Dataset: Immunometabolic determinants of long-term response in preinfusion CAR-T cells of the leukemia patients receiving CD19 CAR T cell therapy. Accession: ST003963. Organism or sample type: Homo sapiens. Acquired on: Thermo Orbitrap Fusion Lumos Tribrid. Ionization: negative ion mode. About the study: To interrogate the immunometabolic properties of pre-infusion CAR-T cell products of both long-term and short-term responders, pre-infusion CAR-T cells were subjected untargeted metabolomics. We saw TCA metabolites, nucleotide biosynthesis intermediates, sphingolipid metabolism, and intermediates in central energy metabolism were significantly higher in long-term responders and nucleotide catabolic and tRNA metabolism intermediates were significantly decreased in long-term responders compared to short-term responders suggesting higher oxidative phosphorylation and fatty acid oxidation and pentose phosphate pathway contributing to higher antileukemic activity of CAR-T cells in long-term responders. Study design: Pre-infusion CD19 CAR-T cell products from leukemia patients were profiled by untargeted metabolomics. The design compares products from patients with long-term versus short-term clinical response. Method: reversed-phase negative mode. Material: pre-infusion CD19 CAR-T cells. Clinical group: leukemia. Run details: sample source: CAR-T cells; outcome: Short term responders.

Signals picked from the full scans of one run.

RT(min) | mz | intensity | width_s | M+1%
6.98 | 224.9965 | 2.1e5 | 37 | -
6.99 | 173.1187 | 8.0e4 | 7 | -
7.00 | 514.2847 | 1.1e5 | 4 | 36
7.00 | 202.0342 | 7.1e4 | 4 | -
7.01 | 241.0105 | 2.0e5 | 69 | -
7.01 | 245.0036 | 1.9e5 | 58 | -
7.01 | 195.0078 | 6.9e4 | 27 | -
7.02 | 201.6835 | 1.5e5 | 3 | -
7.02 | 431.2292 | 6.4e4 | 7 | -
7.02 | 202.1119 | 6.3e4 | 28 | -
7.04 | 145.0085 | 9.0e4 | 5 | -
7.05 | 204.9886 | 2.6e5 | 34 | -
7.05 | 209.0033 | 1.8e5 | 35 | -
7.05 | 540.3314 | 1.3e5 | 59 | -
7.05 | 201.9987 | 6.9e4 | 4 | -
7.05 | 276.9920 | 3.1e5 | 36 | -
7.05 | 190.9942 | 1.2e5 | 54 | -
7.05 | 191.0137 | 6.8e4 | 59 | -
7.05 | 309.1019 | 6.1e4 | 4 | -
7.06 | 116.9960 | 1.4e5 | 73 | -
7.06 | 185.0034 | 1.1e5 | 32 | -
7.07 | 202.4751 | 1.3e5 | 10 | -
7.07 | 480.3102 | 5.2e4 | 50 | -
7.07 | 225.0155 | 5.1e4 | 29 | -
7.08 | 223.0002 | 3.5e5 | 26 | 8
7.09 | 170.9879 | 2.1e5 | 35 | -
7.09 | 168.9899 | 6.0e4 | 5 | -
7.09 | 210.9826 | 5.5e4 | 66 | -
7.10 | 174.9992 | 1.7e5 | 5 | -
7.10 | 287.0328 | 8.2e4 | 76 | -
7.11 | 179.0716 | 8.6e4 | 5 | -
7.11 | 251.1269 | 7.6e4 | 3 | -
7.11 | 241.1446 | 5.6e4 | 5 | -
7.12 | 319.0391 | 1.3e5 | 44 | -
7.12 | 217.0092 | 9.4e4 | 60 | -
7.12 | 202.1159 | 6.7e4 | 16 | -
7.13 | 201.6823 | 1.5e5 | 5 | -
7.14 | 207.0055 | 6.3e4 | 11 | -
7.15 | 233.0045 | 1.1e5 | 94 | -
7.16 | 308.9984 | 4.3e5 | 38 | -
7.17 | 255.0065 | 2.0e5 | 49 | -
7.19 | 220.9846 | 3.5e5 | 9 | -
7.19 | 238.9951 | 3.5e5 | 12 | -
7.19 | 197.0217 | 1.8e5 | 4 | -
7.19 | 198.9839 | 1.2e5 | 11 | -
7.19 | 234.9838 | 8.7e4 | 14 | -
7.19 | 274.9764 | 6.4e4 | 5 | -
7.20 | 202.0612 | 4.1e5 | 24 | -
7.20 | 260.9976 | 2.5e5 | 19 | -
7.21 | 808.3123 | 1.1e5 | 9 | -
7.21 | 287.2232 | 1.1e5 | 8 | -
7.22 | 166.0513 | 3.0e5 | 4 | -
7.22 | 194.9890 | 1.7e5 | 14 | -
7.22 | 227.0132 | 6.8e4 | 74 | -
7.22 | 256.1923 | 6.1e4 | 2 | -
7.22 | 179.0127 | 6.0e4 | 48 | -
7.23 | 268.9858 | 3.2e5 | 12 | -
7.23 | 321.0174 | 2.1e5 | 89 | -
7.23 | 186.9993 | 2.0e5 | 36 | -
7.23 | 271.0011 | 1.6e5 | 90 | -
7.23 | 130.9928 | 1.5e5 | 5 | -
7.24 | 202.4721 | 1.6e5 | 10 | -
7.24 | 241.0470 | 7.1e4 | 4 | -
7.26 | 202.0547 | 2.8e5 | 5 | -
7.27 | 212.9977 | 1.5e5 | 48 | -
7.27 | 169.0087 | 8.4e4 | 36 | -
7.27 | 221.0822 | 8.3e4 | 5 | -
7.28 | 197.0043 | 2.5e5 | 20 | -
7.28 | 202.9917 | 1.3e5 | 45 | -
7.28 | 213.1499 | 5.9e4 | 3 | -
7.29 | 265.0106 | 1.5e5 | 68 | -
7.29 | 255.0264 | 9.7e4 | 38 | -
7.29 | 228.9944 | 7.4e4 | 22 | -
7.29 | 215.0139 | 5.3e4 | 89 | -
7.30 | 333.0177 | 1.9e5 | 89 | -
7.30 | 202.1185 | 7.2e4 | 15 | -
7.30 | 239.0135 | 6.9e4 | 23 | -
7.30 | 171.0076 | 5.2e4 | 57 | -
7.31 | 323.0140 | 3.8e5 | 75 | -
7.31 | 173.1187 | 1.5e5 | 4 | -
7.31 | 146.9878 | 1.4e5 | 13 | -
7.31 | 808.3123 | 1.1e5 | 5 | -
7.31 | 202.1222 | 7.3e4 | 4 | -
7.31 | 166.9933 | 7.2e4 | 76 | -
7.31 | 259.0199 | 5.9e4 | 46 | -
7.32 | 207.0052 | 8.0e4 | 12 | -
7.34 | 303.0076 | 2.8e5 | 65 | -
7.34 | 269.0224 | 1.3e5 | 35 | -
7.34 | 211.0189 | 9.5e4 | 32 | -
7.34 | 267.0263 | 6.1e4 | 51 | -
7.35 | 180.9901 | 9.5e4 | 7 | -
7.36 | 227.1292 | 1.8e5 | 3 | -
7.36 | 297.0475 | 1.7e5 | 3 | -
7.36 | 315.1819 | 7.5e4 | 3 | -
7.36 | 183.1396 | 5.6e4 | 3 | -
7.37 | 202.0558 | 2.7e5 | 9 | -
7.37 | 248.9797 | 1.6e5 | 20 | -
7.37 | 333.0551 | 5.5e4 | 22 | -
7.38 | 251.0929 | 2.7e5 | 4 | -
7.38 | 178.9936 | 1.5e5 | 32 | -
7.39 | 216.9900 | 1.6e5 | 42 | -
7.39 | 237.0159 | 7.3e4 | 63 | -
7.40 | 229.0096 | 3.0e5 | 21 | -
7.40 | 508.3415 | 9.9e4 | 69 | -
7.40 | 202.1118 | 9.1e4 | 11 | -
7.40 | 289.0285 | 7.8e4 | 39 | -
7.40 | 487.0427 | 5.2e4 | 34 | -
7.41 | 319.0018 | 2.6e5 | 104 | -
7.41 | 202.0498 | 2.4e5 | 5 | -
7.41 | 292.9860 | 1.7e5 | 59 | -
7.41 | 297.0171 | 1.2e5 | 70 | -
7.41 | 249.0160 | 1.2e5 | 41 | -
7.41 | 253.0105 | 9.8e4 | 106 | -
7.42 | 214.9940 | 3.7e5 | 19 | -
7.42 | 226.9946 | 2.1e5 | 70 | -
7.42 | 257.0037 | 1.5e5 | 45 | -
7.42 | 162.9992 | 1.2e5 | 5 | -
7.42 | 299.0329 | 5.1e4 | 45 | -
7.43 | 221.0039 | 9.0e4 | 114 | -
7.44 | 272.9974 | 3.1e5 | 51 | -
7.44 | 288.9919 | 2.1e5 | 59 | -
7.44 | 353.0245 | 1.9e5 | 63 | -
7.44 | 202.0457 | 1.5e5 | 6 | -
7.44 | 808.3125 | 1.3e5 | 7 | -
7.44 | 219.0055 | 1.2e5 | 64 | -
7.44 | 201.6805 | 1.1e5 | 3 | -
7.44 | 260.9798 | 1.0e5 | 39 | -
7.44 | 265.1426 | 7.6e4 | 3 | -
7.44 | 239.0135 | 7.4e4 | 7 | -
7.45 | 283.0014 | 3.8e5 | 43 | -
7.45 | 259.0009 | 3.2e5 | 16 | -
7.45 | 154.9929 | 1.6e5 | 33 | -
7.45 | 275.0131 | 9.9e4 | 68 | -
7.45 | 174.9994 | 7.0e4 | 14 | -
7.46 | 285.2076 | 1.4e5 | 11 | -
7.46 | 140.9962 | 6.0e4 | 34 | -
7.47 | 297.0474 | 8.7e4 | 2 | -
7.47 | 335.0339 | 8.5e4 | 65 | -
7.47 | 187.1343 | 8.1e4 | 7 | -
7.47 | 255.1606 | 5.9e4 | 2 | -
7.47 | 521.0273 | 5.5e4 | 28 | -
7.48 | 337.0299 | 2.4e5 | 52 | -
7.48 | 285.0169 | 1.2e5 | 78 | -
7.48 | 188.9980 | 1.1e5 | 90 | -
7.48 | 284.9808 | 9.1e4 | 25 | -
7.49 | 347.0339 | 1.0e5 | 67 | -
7.50 | 201.6854 | 3.2e5 | 14 | -
7.50 | 201.9989 | 1.0e5 | 11 | -
7.50 | 181.0087 | 5.6e4 | 48 | -
7.51 | 287.0130 | 3.1e5 | 43 | -
7.51 | 236.9797 | 2.4e5 | 5 | -
7.51 | 202.0336 | 1.6e5 | 5 | -
7.51 | 252.9748 | 7.8e4 | 5 | -
7.51 | 331.0395 | 6.0e4 | 26 | -
7.51 | 202.2511 | 5.5e4 | 3 | -
7.52 | 199.0001 | 8.2e4 | 55 | -
7.52 | 525.0397 | 5.4e4 | 10 | -
7.53 | 568.3629 | 3.1e5 | 72 | -
7.53 | 310.9953 | 1.8e5 | 63 | -
7.53 | 244.9847 | 1.5e5 | 60 | -
7.53 | 379.0403 | 9.3e4 | 46 | -
7.53 | 271.0193 | 8.4e4 | 49 | -
7.53 | 257.1762 | 6.8e4 | 4 | -
7.53 | 283.1921 | 6.6e4 | 17 | -
7.53 | 197.0219 | 6.4e4 | 4 | -
7.53 | 193.0086 | 6.0e4 | 21 | -
7.54 | 236.9963 | 2.4e5 | 46 | -
7.54 | 277.0104 | 1.5e5 | 53 | -
7.54 | 566.3475 | 1.0e5 | 32 | -
7.56 | 294.9828 | 2.3e5 | 6 | -
7.56 | 209.1547 | 1.9e5 | 3 | -
7.56 | 253.1449 | 1.6e5 | 3 | -
7.57 | 242.9873 | 3.0e5 | 36 | -
7.57 | 230.9873 | 2.5e5 | 13 | -
7.57 | 235.0002 | 1.9e5 | 71 | -
7.57 | 281.0224 | 9.6e4 | 38 | -
7.57 | 422.9913 | 5.1e4 | 34 | -
7.58 | 326.9891 | 2.6e5 | 56 | -
7.58 | 252.9911 | 2.3e5 | 61 | -
7.58 | 261.0160 | 1.7e5 | 39 | -
7.59 | 316.9871 | 2.6e5 | 22 | -
7.59 | 301.0286 | 1.0e5 | 32 | -
7.59 | 207.0059 | 7.1e4 | 18 | -
7.59 | 318.9830 | 3.6e5 | 7 | -
7.59 | 202.0518 | 3.2e5 | 4 | -
7.59 | 262.9948 | 2.9e5 | 60 | -
7.59 | 325.1848 | 1.2e5 | 140 | -
7.59 | 529.0326 | 5.5e4 | 7 | -
7.59 | 389.0435 | 5.3e4 | 7 | -
7.59 | 471.0482 | 5.1e4 | 8 | -
7.60 | 295.0013 | 2.6e5 | 55 | -
7.60 | 286.9766 | 1.6e5 | 5 | -
7.60 | 162.9829 | 5.1e4 | 9 | -
7.61 | 280.9858 | 3.2e5 | 45 | -
7.61 | 281.0030 | 2.6e5 | 49 | -
7.61 | 296.9797 | 2.4e5 | 8 | -
7.61 | 349.0298 | 1.2e5 | 57 | -
7.61 | 351.0456 | 1.2e5 | 40 | -
7.61 | 478.9976 | 6.7e4 | 15 | -
7.61 | 308.9804 | 5.6e4 | 8 | -
